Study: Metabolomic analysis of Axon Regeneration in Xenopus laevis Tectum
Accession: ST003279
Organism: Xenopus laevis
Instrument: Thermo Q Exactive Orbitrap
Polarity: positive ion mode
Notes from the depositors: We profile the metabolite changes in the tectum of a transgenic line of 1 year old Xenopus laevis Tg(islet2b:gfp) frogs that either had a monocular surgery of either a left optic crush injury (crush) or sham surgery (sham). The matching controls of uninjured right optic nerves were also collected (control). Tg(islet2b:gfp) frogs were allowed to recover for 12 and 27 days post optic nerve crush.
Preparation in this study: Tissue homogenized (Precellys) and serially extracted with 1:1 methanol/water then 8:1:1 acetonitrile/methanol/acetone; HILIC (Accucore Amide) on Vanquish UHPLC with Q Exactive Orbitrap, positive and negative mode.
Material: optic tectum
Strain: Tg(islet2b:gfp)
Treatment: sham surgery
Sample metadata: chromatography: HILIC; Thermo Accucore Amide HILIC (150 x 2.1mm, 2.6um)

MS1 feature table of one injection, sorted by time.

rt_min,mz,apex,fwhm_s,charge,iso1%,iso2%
1.34,132.1016,1.1e6,4,-,-,-
1.34,429.3713,1.1e6,3,-,-,-
1.34,155.1440,1.1e6,4,-,-,-
1.34,527.2728,1.1e6,4,1,35,26
1.34,213.1379,1.1e6,3,-,-,-
1.34,708.5088,1.1e6,3,1,43,-
1.34,119.1178,1.1e6,4,-,-,-
1.34,270.2782,1.1e6,7,-,-,-
1.34,482.4034,1.0e6,4,1,31,-
1.34,685.3901,1.0e6,4,1,35,-
1.34,202.1795,1.0e6,3,-,-,-
1.34,581.3639,1.0e6,3,1,26,-
1.34,437.2341,1.0e6,3,-,-,-
1.34,457.2754,9.9e5,4,1,20,-
1.34,453.2079,9.8e5,3,-,-,-
1.34,487.3587,9.4e5,5,-,-,-
1.34,125.1071,9.4e5,4,-,-,-
1.34,438.3774,9.4e5,5,1,28,-
1.34,242.2834,9.3e5,5,-,-,-
1.34,449.2857,9.3e5,4,1,26,-
1.34,118.0862,9.2e5,4,-,-,-
1.34,509.2858,9.2e5,4,1,22,-
1.34,483.2467,9.2e5,3,-,-,-
1.34,195.1221,9.0e5,3,-,-,-
1.34,571.2989,9.0e5,3,1,30,28
1.34,366.2908,8.9e5,3,-,-,-
1.34,698.4217,8.9e5,4,1,26,34
1.34,443.3327,8.8e5,6,-,-,-
1.34,543.2466,8.7e5,6,1,34,35
1.34,212.1485,8.6e5,6,-,-,-
1.34,141.1382,8.3e5,3,-,-,-
1.34,173.1068,8.3e5,3,-,-,-
1.34,512.4140,8.2e5,4,1,28,-
1.34,394.3513,8.2e5,3,-,-,-
1.34,453.1657,8.1e5,6,1,11,-
1.34,146.9799,7.8e5,5,-,-,-
1.34,330.3142,7.7e5,3,-,-,-
1.34,454.3721,7.7e5,5,-,-,-
1.34,179.0632,7.7e5,6,-,-,-
1.34,444.3300,7.6e5,5,1,36,-
1.34,478.2914,7.5e5,4,1,16,36
1.34,415.3014,7.4e5,4,-,-,-
1.34,268.2108,7.2e5,4,-,-,-
1.34,313.3201,7.2e5,5,-,-,-
1.34,497.2340,7.2e5,4,-,-,-
1.34,137.0454,7.2e5,6,-,-,-
1.34,145.1331,7.2e5,3,-,-,-
1.34,468.3879,7.2e5,5,-,-,-
1.34,680.4778,7.1e5,5,1,52,-
1.34,625.3900,7.0e5,6,-,-,-
1.34,374.3404,7.0e5,3,-,-,-
1.34,356.3146,6.8e5,5,-,-,-
1.34,542.4243,6.8e5,4,-,-,-
1.34,270.3145,6.7e5,4,-,-,-
1.34,414.2138,6.6e5,7,-,-,-
1.34,531.3849,6.6e5,6,-,-,-
1.34,239.1481,6.6e5,3,-,-,-
1.34,473.3431,6.6e5,5,-,-,-
1.34,615.3248,6.6e5,5,1,26,-
1.34,477.3419,6.6e5,5,-,-,-
1.34,719.3508,6.6e5,5,1,45,-
1.34,324.1500,6.5e5,4,-,-,-
1.34,547.3585,6.5e5,5,1,35,-
1.34,481.2603,6.4e5,3,-,-,-
1.34,368.4237,6.4e5,6,-,-,-
1.34,302.2832,6.4e5,5,-,-,-
1.34,127.1228,6.3e5,4,-,-,-
1.34,429.3172,6.2e5,5,-,-,-
1.34,459.3274,6.2e5,5,-,-,-
1.34,479.3575,6.2e5,6,-,-,-
1.34,233.0778,6.1e5,4,-,-,-
1.34,123.0551,6.1e5,7,-,-,-
1.34,371.0909,6.1e5,4,-,-,-
1.34,338.2596,6.1e5,6,-,-,-
1.34,440.3566,6.0e5,4,-,-,-
1.34,503.3326,6.0e5,5,1,30,-
1.34,591.3847,6.0e5,4,-,-,-
1.34,285.3270,6.0e5,7,-,-,-
1.34,729.4159,5.9e5,7,-,-,-
1.34,328.2318,5.9e5,4,-,-,-
1.34,635.4110,5.9e5,5,-,-,-
1.34,564.3571,5.8e5,4,-,-,-
1.34,129.1384,5.7e5,4,-,-,-
1.34,484.3827,5.7e5,5,-,-,-
1.34,370.3666,5.7e5,4,-,-,-
1.34,132.0029,5.6e5,6,-,-,-
1.34,528.4088,5.6e5,4,-,-,-
1.34,399.3067,5.5e5,3,-,-,-
1.34,465.2597,5.5e5,4,-,-,-
1.34,186.1847,5.5e5,5,-,-,-
1.34,659.3509,5.4e5,3,1,42,-
1.34,219.0944,5.4e5,5,-,-,-
1.34,91.0544,5.4e5,5,-,-,-
1.34,763.3769,5.4e5,4,-,-,-
1.34,399.2492,5.3e5,5,-,-,-
1.34,208.1173,5.3e5,5,-,-,-
1.34,337.2393,5.3e5,3,-,-,-
1.34,410.3462,5.3e5,5,-,-,-
1.34,424.3616,5.2e5,5,-,-,-
1.34,449.3471,5.1e5,3,-,-,-
1.34,499.2205,5.0e5,4,-,-,-
1.34,160.1327,4.9e5,5,-,-,-
1.34,519.3275,4.9e5,6,-,-,-
1.34,172.1690,4.9e5,3,-,-,-
1.34,158.1535,4.9e5,4,-,-,-
1.34,272.2937,4.9e5,5,-,-,-
1.34,251.1844,4.8e5,4,-,-,-
1.34,258.2781,4.8e5,3,-,-,-
1.34,541.2603,4.8e5,4,-,-,-
1.34,475.3014,4.8e5,4,-,-,-
1.34,503.3535,4.8e5,5,-,-,-
1.34,380.3356,4.7e5,4,-,-,-
1.34,280.2990,4.7e5,5,-,-,-
1.34,445.3117,4.6e5,4,-,-,-
1.34,577.3692,4.6e5,7,-,-,-
1.34,200.2003,4.6e5,4,-,-,-
1.34,533.3431,4.6e5,5,-,-,-
1.34,271.2735,4.6e5,4,-,-,-
1.34,505.3118,4.5e5,4,-,-,-
1.34,396.3306,4.5e5,5,-,-,-
1.34,285.2891,4.5e5,5,-,-,-
1.34,136.0614,4.4e5,4,-,-,-
1.34,155.1538,4.4e5,4,-,-,-
1.34,169.1694,4.4e5,3,-,-,-
1.34,188.1639,4.3e5,6,-,-,-
1.34,414.3351,4.3e5,7,-,-,-
1.34,473.2496,4.3e5,4,-,-,-
1.34,703.3769,4.3e5,3,-,-,-
1.34,390.3351,4.3e5,5,-,-,-
1.34,517.3691,4.2e5,6,-,-,-
1.34,366.3201,4.2e5,4,-,-,-
1.34,312.3613,4.2e5,6,-,-,-
1.34,437.1919,4.1e5,5,-,-,-
1.34,165.1381,4.1e5,4,-,-,-
1.34,228.2315,4.1e5,6,-,-,-
1.34,327.0721,4.1e5,3,-,-,-
1.34,214.2158,4.0e5,7,-,-,-
1.34,299.3050,4.0e5,8,-,-,-
1.34,254.2833,3.9e5,6,-,-,-
1.34,563.3536,3.8e5,6,-,-,-
1.34,150.1273,3.8e5,4,-,-,-
1.34,547.3796,3.8e5,4,-,-,-
1.34,489.3172,3.8e5,6,-,-,-
1.34,439.2206,3.8e5,5,-,-,-
1.34,549.3380,3.8e5,4,-,-,-
1.34,242.2469,3.7e5,6,-,-,-
1.34,461.3469,3.7e5,5,-,-,-
1.34,342.1006,3.7e5,4,-,-,-
1.34,405.2596,3.7e5,7,-,-,-
1.34,434.2652,3.7e5,5,-,-,-
1.34,126.1275,3.7e5,5,-,-,-
1.34,337.1451,3.6e5,3,-,-,-
1.34,174.1484,3.6e5,9,-,-,-
1.34,71.0820,3.6e5,5,-,-,-
1.34,575.4107,3.6e5,7,-,-,-
1.34,387.0857,3.5e5,3,-,-,-
1.34,401.2859,3.5e5,6,-,-,-
1.34,130.1588,3.5e5,4,-,-,-
1.34,525.2864,3.5e5,4,-,-,-
1.34,483.1637,3.5e5,5,-,-,-
1.34,240.1798,3.4e5,5,-,-,-
1.34,376.2577,3.4e5,3,-,-,-
1.34,740.4334,3.3e5,4,-,-,-
1.34,400.3043,3.3e5,4,-,-,-
1.34,713.4418,3.3e5,4,-,-,-
1.34,461.2855,3.2e5,6,-,-,-
1.34,561.3954,3.2e5,7,-,-,-
1.34,193.1807,3.1e5,6,-,-,-
1.34,221.0736,3.1e5,6,-,-,-
1.34,489.3379,3.1e5,6,-,-,-
1.34,371.2754,3.0e5,6,-,-,-
1.34,518.3091,3.0e5,7,-,-,-
1.34,122.0963,3.0e5,3,-,-,-
1.34,459.3064,3.0e5,6,-,-,-
1.34,340.3562,3.0e5,6,-,-,-
1.34,141.1018,3.0e5,5,-,-,-
1.34,331.2078,3.0e5,4,-,-,-
1.34,183.1487,3.0e5,3,-,-,-
1.34,669.4159,2.9e5,7,-,-,-
1.34,630.4764,2.9e5,5,-,-,-
1.34,773.4420,2.9e5,6,-,-,-
1.34,144.1379,2.8e5,4,-,-,-
1.34,368.2878,2.8e5,5,-,-,-
1.34,202.1431,2.8e5,6,-,-,-
1.34,607.3794,2.8e5,7,-,-,-
1.34,608.3828,2.8e5,5,-,-,-
1.34,679.4370,2.8e5,8,-,-,-
1.34,385.2910,2.7e5,4,-,-,-
1.34,372.2578,2.7e5,4,-,-,-
1.34,220.0789,2.7e5,8,-,-,-
1.34,169.1330,2.7e5,4,-,-,-
1.34,358.3303,2.7e5,9,-,-,-
1.34,388.3925,2.7e5,4,-,-,-
1.34,516.2932,2.6e5,7,-,-,-
1.34,114.1277,2.6e5,7,-,-,-
1.34,308.2421,2.6e5,4,-,-,-
1.34,660.5845,2.6e5,6,-,-,-
1.34,181.1329,2.6e5,5,-,-,-
1.34,440.4082,2.6e5,4,-,-,-
1.34,593.3641,2.6e5,9,-,-,-
1.34,352.3046,2.6e5,6,-,-,-
1.34,431.2753,2.6e5,5,-,-,-
1.34,328.3197,2.6e5,6,-,-,-
1.34,619.4370,2.5e5,9,-,-,-
1.34,867.5222,2.5e5,6,-,-,-
1.34,136.1117,2.5e5,4,-,-,-
1.34,434.3110,2.5e5,4,-,-,-
1.34,665.4217,2.5e5,5,-,-,-
1.34,485.2434,2.5e5,6,-,-,-
1.34,516.3878,2.5e5,3,-,-,-
1.34,405.0518,2.5e5,8,-,-,-
1.34,231.1265,2.4e5,6,-,-,-
1.34,417.2596,2.4e5,5,-,-,-
1.34,376.3559,2.4e5,6,-,-,-
1.34,240.9662,2.4e5,7,-,-,-
1.34,472.3613,2.3e5,3,-,-,-
1.34,276.2679,2.3e5,8,-,-,-
1.34,195.1486,2.3e5,4,-,-,-
1.34,354.2988,2.2e5,7,-,-,-
1.34,384.3457,2.2e5,9,-,-,-
1.34,362.3039,2.1e5,7,-,-,-
1.34,527.3097,2.1e5,5,-,-,-
1.34,807.4030,2.0e5,7,-,-,-
1.34,114.0662,2.0e5,6,-,-,-
1.34,319.1715,2.0e5,5,-,-,-
1.34,172.1326,2.0e5,9,-,-,-
1.34,540.4451,2.0e5,6,-,-,-
1.34,120.0807,2.0e5,6,-,-,-
1.34,148.1328,1.9e5,8,-,-,-
1.34,334.2859,1.9e5,6,-,-,-
1.34,652.4085,1.9e5,6,-,-,-
1.34,546.3973,1.8e5,4,-,-,-
1.34,946.7740,1.8e5,7,-,-,-
1.34,425.2854,1.7e5,8,-,-,-
1.41,113.1073,2.0e6,4,1,8,-
1.41,79.9901,1.8e6,3,-,-,-
1.41,282.3145,1.6e6,3,1,18,16
1.41,300.3250,1.4e6,4,1,21,-
1.41,342.3354,1.4e6,3,1,21,-
1.41,88.1124,1.3e6,3,-,-,-
1.41,87.0920,1.3e6,4,-,-,-
1.41,360.3611,1.3e6,4,1,33,-
1.41,279.0923,1.1e6,3,1,25,-
1.41,353.1440,9.3e5,4,1,18,-
1.41,462.3480,9.0e5,4,-,-,-
1.41,318.2911,8.2e5,4,1,16,43
1.41,263.0880,7.8e5,4,-,-,-
1.41,421.3158,7.4e5,3,1,24,-
1.41,346.3092,7.3e5,4,1,21,-
1.41,340.3198,7.0e5,3,-,-,-
1.41,118.1226,6.1e5,4,-,-,-
1.41,102.1279,5.8e5,4,-,-,-
1.41,393.2845,5.8e5,4,-,-,-
1.41,576.4085,5.7e5,4,1,32,-
1.41,597.3379,5.6e5,3,1,33,-
1.41,273.1662,5.5e5,3,-,-,-
1.41,532.3823,5.5e5,4,1,28,-
1.41,144.9817,5.1e5,3,-,-,-
1.41,631.2988,5.0e5,3,-,-,-
1.41,620.4343,5.0e5,4,1,37,-
1.41,587.2726,5.0e5,3,-,-,-
1.41,365.1560,4.9e5,4,1,29,-
1.41,95.0606,4.9e5,4,-,-,-
1.41,368.3511,4.8e5,3,-,-,-
1.41,566.3435,4.7e5,4,-,-,-
1.41,349.1820,4.7e5,4,-,-,-
1.41,318.2781,4.7e5,4,-,-,-
1.41,553.3118,4.6e5,3,1,34,-
1.41,610.3694,4.5e5,4,1,43,-
1.41,324.1500,4.3e5,3,-,-,-
1.41,685.3897,4.1e5,3,-,-,-
1.41,664.4608,4.1e5,4,-,-,-
1.41,522.3176,4.1e5,4,1,24,-
1.41,409.1819,4.1e5,4,-,-,-
1.41,654.3957,4.0e5,4,1,34,-
1.41,493.3118,3.8e5,4,-,-,-
1.41,537.3377,3.8e5,4,-,-,-
1.41,321.1299,3.8e5,3,-,-,-
1.41,296.2937,3.7e5,3,-,-,-
1.41,641.3641,3.6e5,4,-,-,-
1.41,121.0161,3.6e5,4,-,-,-
1.41,698.4220,3.4e5,4,1,25,26
1.41,509.2859,3.4e5,3,-,-,-
1.41,87.1001,3.3e5,3,-,-,-
1.41,326.3770,3.3e5,4,-,-,-
1.41,449.2857,3.3e5,3,-,-,-
1.41,277.1039,3.2e5,3,-,-,-
1.41,719.3511,3.2e5,3,-,-,-
1.41,228.2679,3.2e5,4,-,-,-
1.41,348.3249,3.1e5,4,-,-,-
1.41,312.2885,3.1e5,3,-,-,-
1.41,675.3249,3.1e5,4,-,-,-
1.41,453.2079,3.0e5,4,-,-,-
1.41,571.2989,3.0e5,4,-,-,-
1.41,464.3450,3.0e5,4,-,-,-
1.41,314.3042,3.0e5,4,-,-,-
1.41,708.4866,2.8e5,4,-,-,-
1.41,277.1131,2.7e5,4,-,-,-
1.41,352.1811,2.7e5,4,-,-,-
1.41,615.3247,2.7e5,3,-,-,-
1.41,270.2783,2.7e5,4,-,-,-
1.41,115.1229,2.6e5,4,-,-,-
1.41,729.4163,2.6e5,4,-,-,-
1.41,482.4034,2.6e5,4,-,-,-
1.41,202.1796,2.6e5,4,-,-,-
1.41,155.1440,2.5e5,3,-,-,-
1.41,116.1069,2.5e5,3,-,-,-
1.41,449.3470,2.5e5,4,-,-,-
1.41,203.1749,2.5e5,4,-,-,-
1.41,444.3302,2.5e5,4,1,24,-
1.41,581.3640,2.5e5,4,-,-,-
1.41,132.1016,2.4e5,3,-,-,-
1.41,242.2834,2.4e5,4,-,-,-
1.41,356.3148,2.3e5,3,-,-,-
1.41,331.2078,2.3e5,4,-,-,-
1.41,497.2343,2.3e5,3,-,-,-
1.41,206.0822,2.3e5,3,-,-,-
1.41,437.2342,2.2e5,4,-,-,-
1.41,543.2467,2.2e5,3,-,-,-
1.41,483.2464,2.1e5,3,-,-,-
1.41,145.1695,2.1e5,3,-,-,-
1.41,527.2729,2.1e5,4,-,-,-
1.41,414.2136,2.1e5,4,-,-,-
1.41,478.2912,2.0e5,4,-,-,-
1.41,526.4298,2.0e5,4,-,-,-
1.41,368.4238,1.9e5,4,-,-,-
1.41,302.2831,1.9e5,4,-,-,-
1.41,512.4141,1.9e5,4,-,-,-
1.41,268.2108,1.9e5,4,-,-,-
1.41,625.3899,1.8e5,3,-,-,-
1.41,330.3142,1.8e5,4,-,-,-
1.41,398.2402,1.8e5,3,-,-,-
1.41,374.3402,1.8e5,4,-,-,-
1.41,763.3771,1.8e5,4,-,-,-
1.41,568.3405,1.7e5,4,-,-,-
1.41,394.3513,1.7e5,4,-,-,-
1.41,141.1382,1.7e5,4,-,-,-
1.41,146.9799,1.7e5,3,-,-,-
1.41,129.1384,1.7e5,4,-,-,-
1.51,113.1072,3.3e5,4,-,-,-
1.53,167.1537,1.9e6,7,-,-,-
1.53,205.0786,7.2e5,3,-,-,-
1.53,83.0607,5.6e5,5,-,-,-
1.60,86.0966,7.6e5,9,-,-,-
1.63,620.4347,2.0e6,4,1,36,-
1.63,296.2938,2.0e6,5,-,-,-
1.63,95.0606,2.0e6,4,-,-,-
1.63,81.0452,2.0e6,4,-,-,-
1.63,277.1040,1.9e6,4,-,-,-
1.63,195.1221,1.9e6,4,-,-,-
1.63,468.4395,1.9e6,4,1,32,-
1.63,118.0862,1.9e6,4,-,-,-
1.63,409.1820,1.8e6,4,1,17,-
1.63,393.2080,1.8e6,4,1,18,-
1.63,116.1070,1.8e6,4,-,-,-
1.63,566.3434,1.8e6,4,1,29,34
1.63,654.3956,1.8e6,4,1,33,22
1.63,522.3175,1.7e6,4,1,26,30
1.63,312.2886,1.7e6,4,1,21,-
1.63,460.2676,1.7e6,4,1,28,-
1.63,132.1016,1.7e6,6,-,-,-
1.63,203.1749,1.6e6,5,-,-,-
1.63,270.2783,1.6e6,4,-,-,-
1.63,421.3157,1.6e6,4,1,18,-
1.63,123.0790,1.6e6,4,-,-,-
1.63,277.1131,1.5e6,4,-,-,-
1.63,430.2421,1.5e6,4,1,24,79
1.63,141.1382,1.5e6,4,-,-,-
1.63,328.2318,1.5e6,4,1,13,-
1.63,273.1664,1.4e6,4,-,-,-
1.63,100.1123,1.4e6,4,-,-,-
1.63,119.1178,1.4e6,5,-,-,-
1.63,313.3202,1.4e6,4,1,20,-
1.63,348.3249,1.4e6,4,1,23,-
1.63,664.4608,1.4e6,4,1,31,-
1.63,155.1440,1.3e6,5,-,-,-
1.63,208.1173,1.3e6,4,-,-,-
1.63,444.3302,1.3e6,4,1,25,-
1.63,698.4218,1.3e6,4,1,32,29
1.63,242.2834,1.2e6,4,-,-,-
1.63,285.2892,1.2e6,4,-,-,-
1.63,180.0585,1.1e6,4,-,-,-
1.63,478.2914,1.1e6,4,1,18,38
1.63,453.2080,1.1e6,4,-,-,-
1.63,452.3201,1.1e6,4,1,27,-
1.63,553.3117,1.1e6,4,-,-,-
1.63,324.1500,1.1e6,4,1,18,-
1.63,271.2735,1.1e6,4,-,-,-
1.63,597.3379,1.1e6,5,1,40,-
1.63,356.3147,1.1e6,5,-,-,-
1.63,366.2909,1.0e6,4,1,21,38
1.63,437.2342,1.0e6,5,-,-,-
1.63,587.2727,1.0e6,5,-,-,-
1.63,132.0029,1.0e6,3,-,-,-
1.63,493.3119,1.0e6,5,1,26,-
1.63,179.0632,1.0e6,4,-,-,-
1.63,631.2990,9.9e5,5,-,-,-
1.63,482.4034,9.5e5,4,1,30,-
1.63,299.1202,9.4e5,4,-,-,-
1.63,708.4871,9.3e5,4,1,35,-
